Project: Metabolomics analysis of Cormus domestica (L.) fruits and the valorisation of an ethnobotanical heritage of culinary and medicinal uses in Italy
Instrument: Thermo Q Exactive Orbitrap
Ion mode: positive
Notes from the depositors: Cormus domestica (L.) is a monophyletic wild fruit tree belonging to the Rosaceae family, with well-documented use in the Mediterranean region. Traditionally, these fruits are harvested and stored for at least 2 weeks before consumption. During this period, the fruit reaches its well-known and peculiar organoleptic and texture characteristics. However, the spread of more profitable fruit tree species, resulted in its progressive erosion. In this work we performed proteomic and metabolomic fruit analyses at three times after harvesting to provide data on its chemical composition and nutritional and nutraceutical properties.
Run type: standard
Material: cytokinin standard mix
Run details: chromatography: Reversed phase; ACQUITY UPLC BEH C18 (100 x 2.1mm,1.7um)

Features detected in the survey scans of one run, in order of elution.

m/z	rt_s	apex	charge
337.1977	182	6.9e5	-
135.0534	182	2.9e5	-
258.0748	182	2.0e6	-
243.0979	182	3.7e5	-
371.1586	182	3.7e5	-
264.0831	182	2.9e5	-
148.0615	182	2.3e6	-
119.0350	182	1.0e6	-
369.3514	182	3.3e5	-
219.6649	182	2.6e5	-
231.0829	183	4.4e5	-
206.1401	183	6.2e5	-
368.1560	185	6.4e5	-
136.1119	197	9.0e5	-
135.1014	198	3.6e5	-
115.0365	199	7.6e5	-
185.0417	199	2.8e5	-
180.1018	201	2.6e5	-
139.0388	204	4.8e5	-
154.9554	207	3.5e5	-
139.0388	209	4.5e5	-
139.0387	212	4.4e5	-
239.1486	214	5.7e5	-
243.0473	214	2.9e5	-
139.0388	216	4.6e5	-
227.1751	217	3.0e5	-
199.0574	217	3.7e5	-
261.1306	217	5.4e5	-
275.1099	217	4.1e5	-
174.1486	217	3.2e5	-
289.0892	218	2.8e5	-
139.0387	221	4.2e5	-
214.1798	222	4.9e5	-
181.0829	223	3.2e5	-
337.1629	225	5.0e5	-
169.0854	226	2.0e6	2
139.0388	227	4.6e5	-
80.9477	227	2.7e5	-
156.0419	231	4.6e5	-
225.0730	231	2.6e5	-
257.2666	232	5.3e5	-
168.0078	232	3.3e5	-
166.0862	232	2.7e5	-
493.0901	233	1.1e6	1
141.0024	233	3.9e5	-
215.6456	233	2.6e5	-
120.0555	233	2.9e5	-
239.0667	233	2.7e5	-
328.1599	233	6.6e5	-
314.1806	233	5.6e5	-
79.0752	233	4.5e5	-
181.0017	233	4.4e5	-
214.5542	233	4.0e5	-
344.1329	233	3.6e5	-
427.4325	233	3.1e5	-
188.0925	233	2.9e5	-
453.1503	234	1.5e6	1
136.0615	234	6.1e5	-
217.6377	234	3.7e5	-
333.1152	234	7.4e5	-
319.1361	234	7.3e5	-
153.0066	234	3.3e5	-
255.0467	234	2.7e5	-
229.0857	234	2.3e6	-
280.2633	234	1.4e6	1
149.0344	234	5.6e5	-
270.2788	234	4.5e5	-
201.1094	234	3.0e5	-
133.0646	234	2.9e5	-
269.2109	234	2.7e5	-
85.0646	235	3.6e5	-
158.1174	235	3.2e5	-
218.1031	235	4.3e5	-
169.0465	238	3.4e5	-
196.0941	238	6.8e5	-
156.1017	238	5.0e5	-
174.1123	238	4.2e5	-
156.0806	241	8.2e5	-
167.0672	241	4.8e5	-
136.0756	241	4.2e5	-
305.1569	242	7.3e5	-
140.0680	242	2.3e6	-
319.1362	242	1.0e6	-
300.2016	242	7.5e5	-
125.0596	242	6.8e5	-
314.1809	242	6.7e5	-
268.2633	242	4.9e5	-
246.1698	242	3.8e5	-
319.0784	242	2.8e5	-
220.1187	242	2.3e6	1
725.2974	242	1.9e6	1
136.0614	242	1.7e6	-
390.1167	242	7.9e5	-
88.0392	242	6.9e5	-
436.1132	242	5.2e5	-
173.9847	243	1.9e6	-
328.1601	243	7.8e5	-
171.1017	243	3.2e5	-
333.1154	243	1.1e6	-
139.0388	243	5.4e5	-
